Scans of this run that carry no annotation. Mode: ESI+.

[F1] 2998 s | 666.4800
184.0735:100 323.2581:83 305.2476:18 89.0603:16 133.0861:15 261.2214:13 243.2109:7 324.2615:6 177.1123:4 279.2319:4

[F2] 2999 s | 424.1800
336.1359:100 293.0806:47 337.1391:32 407.1851:25 283.0599:23 339.1225:19 294.0840:14 351.1226:13 391.1444:10 267.0650:10 301.0706:9 335.1247:9 69.0706:8 424.1843:8 179.0339:6 239.1488:6 133.0860:5 271.0599:5 337.1099:5 89.0602:4 365.1388:4 405.1691:4

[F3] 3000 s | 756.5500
325.2737:100 184.0734:37 89.0603:23 133.0861:19 307.2632:14

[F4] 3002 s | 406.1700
387.1587:100 388.1620:39 389.1744:35 321.1118:25 406.1727:19 351.1224:8

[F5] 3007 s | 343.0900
178.0498:100 163.0753:72 123.0442:63 283.0599:18 105.0338:16 301.1409:16 269.0807:5 221.0556:5 302.1443:4 300.0864:4

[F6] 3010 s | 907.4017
178.0500:100 336.1355:66 351.1227:40 355.1176:25 423.1803:23 339.1228:20 293.0808:18 123.0443:16 191.1067:14 221.0557:13 467.2178:13 356.1492:12 283.0601:11 343.0925:10 268.0730:8 205.0860:8 203.1067:6 407.1853:6 337.1392:4 229.0860:4

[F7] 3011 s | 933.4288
178.0499:100 351.1226:35 339.1227:18 191.1067:17 123.0443:15 221.0557:14 343.0924:12 356.1492:11 283.0601:10 205.0860:7 203.1067:5 467.2180:5

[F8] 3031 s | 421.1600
334.1199:100 389.1383:70 403.1541:45 385.1435:42 345.1122:35 363.1227:23 421.1646:22 375.1592:22 361.1070:16 279.0653:15 333.1122:9 319.0965:5 404.1599:5 335.1234:4

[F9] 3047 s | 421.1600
385.1433:100 403.1539:92 345.1120:83 334.1198:66 375.1591:46 363.1226:45 389.1382:44 361.1069:41 421.1646:17 333.1122:16 279.0652:11 404.1580:10 388.1303:8 386.1465:7 319.0967:5 335.1229:5 346.1156:4 360.0993:4

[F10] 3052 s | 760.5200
184.0733:100 329.2472:40 185.0767:14 133.0860:5 89.0603:5

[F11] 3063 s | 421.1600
334.1194:100 403.1536:30 385.1429:27 345.1117:24 363.1222:14 279.0648:14 421.1641:13 375.1586:12 361.1067:10 389.1378:10 333.1117:7 319.0960:6 335.1229:4

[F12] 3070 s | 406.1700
406.1726:100 351.1224:74 349.1067:70 203.1065:41 283.0599:33 339.1225:28 337.1067:26 387.1588:24 350.1101:22 363.1224:20 167.0338:17 321.1119:16 205.0858:15 203.0703:11 333.1118:11 388.1623:10 69.0706:9 389.1747:9 229.0858:8 338.1104:8 293.0805:7 364.1258:7

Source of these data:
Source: Aspergillus nidulans
Acquired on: Q Exactive
Preparation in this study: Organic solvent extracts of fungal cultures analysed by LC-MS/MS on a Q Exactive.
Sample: genotype: wild type; strain: FGSC A4; extract: organic solvent extract
Dataset: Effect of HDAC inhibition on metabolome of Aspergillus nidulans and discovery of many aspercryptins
